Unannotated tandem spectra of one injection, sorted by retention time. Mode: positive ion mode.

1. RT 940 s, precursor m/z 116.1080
peak(74.0992, 1000)
peak(72.0844, 56)

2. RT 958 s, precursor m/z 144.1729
peak(144.1715, 1000)
peak(144.1766, 773)
peak(102.0934, 227)
peak(60.0500, 182)
peak(102.0891, 182)
peak(59.0654, 138)
peak(60.0643, 89)
peak(85.0829, 89)
peak(102.1262, 89)

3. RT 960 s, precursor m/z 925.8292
peak(925.8293, 1000)
peak(925.8207, 840)
peak(925.8035, 808)
peak(925.8121, 652)
peak(925.7949, 639)
peak(925.8379, 549)
peak(925.8594, 451)
peak(925.8465, 394)
peak(925.6702, 333)
peak(925.7691, 249)
peak(925.7777, 244)
peak(925.6358, 239)
peak(925.7132, 239)
peak(925.7605, 197)
peak(925.6273, 193)
peak(925.6831, 193)
peak(925.7003, 193)
peak(925.9067, 155)
peak(925.5800, 146)
peak(925.7390, 146)

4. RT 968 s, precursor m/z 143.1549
peak(143.1535, 1000)
peak(101.1063, 332)
peak(84.0809, 192)
peak(84.0848, 192)
peak(59.0653, 93)
peak(84.0783, 93)
peak(102.0932, 93)
peak(58.8874, 47)

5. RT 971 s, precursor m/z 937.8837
peak(937.8842, 1000)
peak(937.9014, 736)
peak(937.8582, 322)
peak(937.9361, 264)
peak(937.6765, 178)
peak(937.8452, 178)
peak(937.7067, 149)
peak(937.8235, 149)
peak(937.7717, 115)
peak(937.9794, 115)
peak(938.1481, 86)

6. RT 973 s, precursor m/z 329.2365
peak(329.2387, 1000)
peak(329.2336, 500)
peak(174.9879, 277)
peak(250.9958, 277)
peak(251.0025, 277)
peak(98.9823, 223)
peak(174.9916, 223)
peak(174.9953, 223)
peak(252.9965, 223)
peak(253.0032, 223)
peak(176.9897, 168)

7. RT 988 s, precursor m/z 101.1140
peak(101.1105, 1000)
peak(101.1176, 622)
peak(59.0566, 378)
peak(59.0631, 378)
peak(59.0675, 378)
peak(55.0572, 244)
peak(59.0501, 244)
peak(83.0888, 244)
peak(55.0614, 122)
peak(57.0831, 122)
peak(58.0738, 122)

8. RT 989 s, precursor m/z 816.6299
peak(816.6448, 1000)
peak(816.6287, 783)
peak(816.6368, 748)
peak(816.6125, 573)
peak(816.6610, 497)
peak(816.6206, 461)
peak(816.6045, 427)
peak(816.6973, 252)
peak(816.4026, 140)
peak(816.5278, 140)
peak(816.5883, 140)
peak(816.7175, 140)
peak(816.9437, 140)
peak(817.0406, 105)
peak(816.7983, 70)
peak(816.8629, 70)
peak(817.1173, 70)

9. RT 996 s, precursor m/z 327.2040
peak(250.9935, 1000)
peak(174.9879, 910)
peak(251.0024, 821)
peak(174.9953, 545)
peak(174.9991, 545)
peak(98.9824, 455)
peak(327.2010, 366)

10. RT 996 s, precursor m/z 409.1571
peak(409.1614, 1000)
peak(392.2801, 179)
peak(351.1626, 135)
peak(351.1732, 135)
peak(149.0227, 87)
peak(172.1159, 87)
peak(268.9976, 87)

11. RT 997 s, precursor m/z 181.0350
peak(181.0332, 1000)
peak(139.9982, 767)
peak(181.0370, 767)
peak(122.9685, 459)
peak(122.9748, 459)
peak(163.9969, 384)
peak(139.9681, 233)

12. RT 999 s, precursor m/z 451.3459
peak(451.3441, 1000)
peak(59.0597, 308)
peak(59.0673, 233)
peak(392.1760, 150)
peak(393.2316, 150)

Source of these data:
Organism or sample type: Homo sapiens
Preparation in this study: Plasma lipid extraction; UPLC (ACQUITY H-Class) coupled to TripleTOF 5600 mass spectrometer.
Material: plasma
Dataset: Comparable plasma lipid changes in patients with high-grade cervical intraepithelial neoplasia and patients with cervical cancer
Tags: Cervical cancer, Lipid metabolism
Repository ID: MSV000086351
